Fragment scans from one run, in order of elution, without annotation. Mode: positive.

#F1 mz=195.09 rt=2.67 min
69.906 0.161 | 110.013 0.098 | 111.902 0.680 | 124.995 0.064 | 130.979 0.082 |
132.940 0.130 | 133.963 0.115 | 134.932 0.040 | 135.877 0.095 | 136.935 0.056 |
137.877 0.809 | 138.967 0.086 | 149.028 0.130 | 149.925 0.083 | 151.035 0.067 |
151.924 0.055 | 153.029 0.140 | 162.984 0.066 | 165.911 0.045 | 166.969 0.172 |
176.959 1.000 | 177.950 0.280

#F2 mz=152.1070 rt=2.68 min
84.020 0.239 | 90.887 0.306 | 91.978 1.000 | 92.948 0.027 | 94.886 0.069 |
107.097 0.069 | 108.027 0.032 | 108.980 0.088 | 111.017 0.381 | 124.959 0.231 |
134.960 0.955 | 135.959 0.380

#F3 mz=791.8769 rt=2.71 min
138.848 0.041 | 180.174 0.039 | 216.095 0.045 | 243.921 0.038 | 267.070 0.039 |
340.694 0.050 | 410.422 0.042 | 442.889 0.039 | 492.704 0.037 | 497.312 0.047 |
558.892 0.057 | 572.898 0.161 | 686.797 0.110 | 730.183 0.055 | 736.748 0.043 |
749.615 0.038 | 773.870 0.118 | 775.811 0.038 | 788.390 0.047 | 791.878 1.000

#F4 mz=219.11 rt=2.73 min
77.958 0.061 | 117.006 0.076 | 132.959 0.092 | 136.974 0.219 | 144.968 0.072 |
149.004 0.071 | 155.081 0.084 | 159.894 0.135 | 162.037 0.064 | 172.952 0.416 |
173.927 0.071 | 174.957 0.168 | 175.871 0.152 | 176.949 0.082 | 186.919 0.058 |
187.933 0.403 | 189.050 0.104 | 189.981 0.159 | 190.907 0.140 | 200.992 1.000 |
201.886 0.387 | 202.977 0.165

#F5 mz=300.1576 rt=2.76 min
160.897 0.108 | 164.973 0.069 | 174.943 0.079 | 182.923 0.264 | 186.919 0.125 |
192.943 0.110 | 197.066 0.060 | 198.916 0.115 | 199.969 0.047 | 209.061 0.048 |
213.032 0.056 | 214.961 1.000 | 221.064 0.053 | 224.964 0.362 | 241.010 0.067 |
242.949 0.368 | 250.959 0.051 | 253.019 0.077 | 267.073 0.055 | 269.073 0.309 |
282.009 0.658 | 282.964 0.535

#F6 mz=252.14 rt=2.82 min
89.977 0.031 | 101.965 0.030 | 117.939 0.079 | 134.915 0.106 | 143.003 0.044 |
152.085 0.043 | 162.038 0.032 | 162.909 0.277 | 165.991 0.072 | 176.081 0.032 |
190.137 0.035 | 191.977 0.095 | 192.964 0.038 | 205.931 0.139 | 207.050 0.076 |
207.952 0.066 | 209.029 0.037 | 216.008 0.075 | 220.025 0.085 | 224.019 0.097 |
233.994 1.000 | 234.921 0.158

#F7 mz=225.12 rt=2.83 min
97.047 0.029 | 123.978 0.029 | 128.060 0.061 | 138.011 0.079 | 150.965 0.028 |
152.088 0.026 | 153.005 0.054 | 160.977 0.034 | 165.026 0.064 | 167.050 0.030 |
168.970 0.038 | 178.972 0.212 | 180.053 0.081 | 180.992 0.066 | 181.908 0.039 |
182.960 0.126 | 189.062 0.067 | 193.033 0.066 | 196.952 0.189 | 207.010 1.000 |
208.001 0.176 | 210.001 0.032

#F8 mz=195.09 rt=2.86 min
69.957 0.038 | 88.949 0.078 | 109.976 0.043 | 124.019 0.084 | 125.006 0.046 |
130.899 0.050 | 132.927 0.104 | 134.900 0.081 | 135.997 0.065 | 137.054 0.033 |
137.876 0.714 | 139.130 0.043 | 148.978 0.192 | 149.977 0.069 | 150.877 0.109 |
152.003 0.049 | 152.934 0.077 | 162.976 0.090 | 163.917 0.126 | 167.048 0.090 |
177.006 1.000 | 177.854 0.197

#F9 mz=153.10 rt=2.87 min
83.964 0.085 | 95.079 0.021 | 109.005 0.084 | 110.895 0.376 | 111.885 0.022 |
122.967 0.022 | 125.104 0.213 | 133.092 0.040 | 134.922 0.453 | 135.867 1.000

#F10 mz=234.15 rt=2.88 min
87.880 0.169 | 105.970 0.077 | 146.011 0.056 | 146.976 0.054 | 147.963 0.127 |
148.839 0.060 | 159.916 0.078 | 161.947 0.057 | 168.022 0.041 | 168.932 0.157 |
173.907 0.063 | 174.990 0.079 | 175.966 0.045 | 187.991 0.160 | 189.052 0.047 |
189.915 0.245 | 191.014 0.041 | 192.089 0.044 | 201.917 0.409 | 205.946 0.145 |
215.989 1.000 | 216.932 0.433

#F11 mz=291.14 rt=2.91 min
186.992 0.061 | 188.001 0.080 | 191.012 0.044 | 204.937 0.073 | 218.094 0.029 |
219.093 0.041 | 228.143 0.027 | 228.969 0.040 | 230.958 0.057 | 233.086 0.030 |
244.981 0.110 | 245.982 0.060 | 246.903 0.138 | 255.075 0.062 | 256.008 0.069 |
258.904 0.104 | 261.107 0.028 | 263.137 0.069 | 264.045 0.029 | 273.011 1.000 |
274.083 0.215 | 275.996 0.037

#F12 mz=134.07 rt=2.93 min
92.049 0.183 | 106.065 0.044 | 107.060 0.065 | 134.071 1.000

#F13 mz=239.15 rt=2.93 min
71.905 0.062 | 108.043 0.038 | 125.994 0.085 | 132.916 0.062 | 138.985 0.029 |
153.070 0.048 | 154.040 0.033 | 166.026 0.081 | 171.052 0.036 | 172.881 0.036 |
176.923 0.042 | 179.001 0.122 | 180.009 0.061 | 182.013 0.530 | 192.932 0.109 |
194.035 0.089 | 195.070 0.281 | 202.972 0.046 | 207.019 0.126 | 211.014 0.055 |
220.986 1.000 | 221.955 0.233

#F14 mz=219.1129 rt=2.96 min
94.965 0.046 | 132.873 0.109 | 136.897 0.051 | 138.916 0.033 | 139.947 0.094 |
144.870 0.045 | 148.866 0.091 | 154.909 0.056 | 158.993 0.112 | 160.072 0.058 |
162.014 0.050 | 173.045 0.159 | 173.897 0.051 | 175.014 0.100 | 175.922 0.045 |
176.864 0.052 | 186.920 0.048 | 191.094 0.056 | 201.010 1.000 | 201.975 0.217 |
203.060 0.080 | 203.958 0.036

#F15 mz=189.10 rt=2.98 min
80.927 0.071 | 102.062 0.048 | 112.967 0.039 | 124.898 0.088 | 127.039 0.075 |
127.978 0.068 | 128.999 0.047 | 129.989 0.032 | 141.009 0.157 | 142.968 0.112 |
145.037 0.031 | 146.048 0.070 | 146.898 0.080 | 152.995 0.070 | 156.909 0.462 |
158.993 0.062 | 160.000 0.076 | 161.020 0.234 | 162.055 0.030 | 170.911 1.000 |
171.882 0.517 | 174.071 0.054

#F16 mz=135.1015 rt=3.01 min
72.875 0.723 | 88.894 1.000 | 106.891 0.033 | 116.895 0.514

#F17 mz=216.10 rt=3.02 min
80.874 0.055 | 122.930 0.114 | 131.924 0.116 | 139.938 0.056 | 141.938 0.057 |
146.039 0.063 | 152.029 0.077 | 156.062 0.041 | 159.956 0.039 | 170.066 0.105 |
171.070 0.114 | 172.077 0.045 | 173.002 0.288 | 173.919 0.265 | 180.033 0.064 |
181.052 0.053 | 183.867 0.103 | 186.966 0.112 | 187.957 0.130 | 198.022 1.000 |
198.874 0.832 | 200.994 0.079

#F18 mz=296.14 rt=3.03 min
164.962 0.061 | 174.904 0.109 | 187.946 0.188 | 196.056 0.092 | 201.062 0.107 |
203.934 0.068 | 207.006 0.112 | 210.105 0.048 | 232.003 0.104 | 234.055 0.061 |
235.940 0.100 | 237.021 0.058 | 250.018 0.324 | 250.995 0.151 | 251.999 0.066 |
260.165 0.134 | 261.016 0.058 | 264.005 0.088 | 268.085 0.064 | 278.051 1.000 |
279.010 0.360 | 281.019 0.165

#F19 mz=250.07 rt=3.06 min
91.876 0.037 | 94.909 0.035 | 107.892 0.107 | 135.860 0.031 | 155.883 1.000 |
156.806 0.073 | 161.013 0.021 | 164.925 0.020 | 183.985 0.564 | 189.964 0.037 |
190.998 0.025 | 191.990 0.068 | 204.060 0.076 | 204.902 0.022 | 205.994 0.118 |
218.066 0.021 | 222.137 0.044 | 231.984 0.611 | 232.902 0.067

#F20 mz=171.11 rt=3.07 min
71.949 0.056 | 88.930 0.254 | 111.039 0.032 | 126.022 0.035 | 138.982 0.021 |
152.926 0.120 | 153.964 1.000

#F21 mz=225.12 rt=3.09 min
124.913 0.039 | 125.923 0.080 | 139.042 0.085 | 151.040 0.057 | 153.005 0.030 |
160.852 0.039 | 163.004 0.040 | 164.948 0.141 | 167.059 0.030 | 168.945 0.080 |
176.953 0.032 | 179.098 0.170 | 179.932 0.049 | 180.910 0.097 | 182.010 0.046 |
182.876 0.036 | 189.068 0.083 | 193.008 0.093 | 195.913 0.040 | 196.965 0.132 |
206.998 1.000 | 207.885 0.301

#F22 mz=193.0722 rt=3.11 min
88.947 0.058 | 96.881 0.029 | 124.085 0.030 | 125.002 0.103 | 126.084 0.041 |
127.038 0.028 | 130.863 0.059 | 132.995 0.054 | 133.968 0.042 | 135.037 0.047 |
135.982 0.031 | 137.001 0.060 | 137.845 0.583 | 138.988 0.029 | 148.966 0.369 |
150.936 0.051 | 152.984 0.104 | 162.936 0.093 | 164.937 0.035 | 166.988 0.300 |
176.943 1.000 | 177.961 0.185

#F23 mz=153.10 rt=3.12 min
80.963 0.026 | 81.965 0.021 | 83.945 0.324 | 93.113 0.027 | 99.877 0.023 |
106.915 0.145 | 110.029 0.073 | 110.898 0.258 | 124.014 0.104 | 125.002 0.224 |
135.033 0.322 | 135.917 1.000

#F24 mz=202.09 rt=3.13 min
99.989 0.057 | 116.031 0.035 | 118.059 0.055 | 121.982 0.034 | 123.904 0.062 |
126.064 0.027 | 131.966 0.063 | 138.080 0.407 | 139.007 0.063 | 140.035 0.038 |
140.912 0.023 | 141.938 0.710 | 145.830 0.587 | 154.929 0.031 | 155.964 0.102 |
159.963 0.107 | 167.112 0.024 | 169.974 0.164 | 173.859 0.182 | 183.911 1.000 |
184.954 0.409 | 186.911 0.034

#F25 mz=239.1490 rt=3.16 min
71.890 0.037 | 88.865 0.145 | 132.892 0.385 | 150.977 0.029 | 152.926 0.035 |
163.014 0.034 | 165.070 0.037 | 170.989 0.032 | 176.983 0.092 | 179.014 0.075 |
180.019 0.032 | 180.944 0.077 | 181.977 0.449 | 193.049 0.211 | 194.052 0.038 |
194.995 0.214 | 196.977 0.043 | 202.922 0.066 | 206.971 0.597 | 211.100 0.067 |
220.935 1.000 | 222.011 0.142

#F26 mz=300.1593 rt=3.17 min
182.916 0.210 | 198.994 1.000 | 199.939 0.056 | 210.917 0.070 | 212.937 0.071 |
215.071 0.035 | 224.968 0.190 | 228.993 0.044 | 239.023 0.041 | 241.004 0.248 |
241.960 0.038 | 242.970 0.417 | 253.994 0.055 | 256.046 0.093 | 256.989 0.304 |
257.883 0.034 | 264.050 0.045 | 267.999 0.045 | 272.116 0.088 | 282.080 0.450 |
282.996 0.208 | 285.055 0.093

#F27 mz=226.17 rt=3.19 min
122.988 0.032 | 125.986 0.043 | 139.013 0.031 | 140.038 0.047 | 141.028 0.029 |
141.917 0.057 | 165.022 0.050 | 165.978 0.035 | 167.015 0.062 | 169.918 0.275 |
179.910 0.116 | 180.979 0.052 | 182.012 0.028 | 182.913 0.048 | 184.000 0.262 |
190.103 0.048 | 190.941 0.031 | 193.992 0.121 | 195.959 0.037 | 197.915 0.043 |
207.976 1.000 | 208.957 0.442

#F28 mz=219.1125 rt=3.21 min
93.026 0.060 | 112.908 0.042 | 114.912 0.038 | 129.934 0.063 | 132.860 0.071 |
136.993 0.254 | 146.008 0.051 | 154.896 0.042 | 160.031 0.140 | 161.910 0.067 |
162.913 0.067 | 172.903 0.226 | 174.179 0.102 | 174.981 0.040 | 176.070 0.044 |
176.990 0.081 | 187.013 0.067 | 188.049 0.035 | 191.034 0.164 | 200.964 1.000 |
201.869 0.390 | 202.921 0.085

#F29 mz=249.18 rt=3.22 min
160.941 0.025 | 163.094 0.022 | 174.974 0.049 | 176.909 0.026 | 177.937 0.029 |
188.965 0.058 | 190.980 0.026 | 192.939 0.059 | 202.952 0.090 | 203.976 0.029 |
205.042 0.049 | 206.953 0.033 | 213.022 0.023 | 216.076 0.022 | 217.035 0.033 |
218.004 0.022 | 220.975 0.112 | 231.003 1.000 | 231.978 0.086 | 232.988 0.059 |
234.004 0.651

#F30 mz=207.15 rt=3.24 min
71.957 0.109 | 96.863 0.147 | 108.949 0.087 | 133.025 0.104 | 136.925 0.205 |
144.935 0.407 | 146.135 0.071 | 147.984 0.254 | 149.891 0.422 | 150.959 0.602 |
151.884 0.203 | 160.946 0.232 | 161.905 0.112 | 162.952 0.211 | 164.885 0.290 |
174.044 0.199 | 174.928 0.119 | 177.950 0.077 | 178.973 0.415 | 179.934 0.387 |
188.986 1.000 | 189.858 0.162

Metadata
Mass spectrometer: LTQ Orbitrap XL
Study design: Non-target screening of polar organic contaminants in Swiss wastewater effluent using high resolution MS/MS.
Preparation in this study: LC-HRMS/MS on LTQ Orbitrap XL, positive electrospray ionization mode.
Method: positive mode, LTQ Orbitrap XL
Material: wastewater effluent
Dataset: Characterising Swiss Wastewater with HR-MS/MS 2014
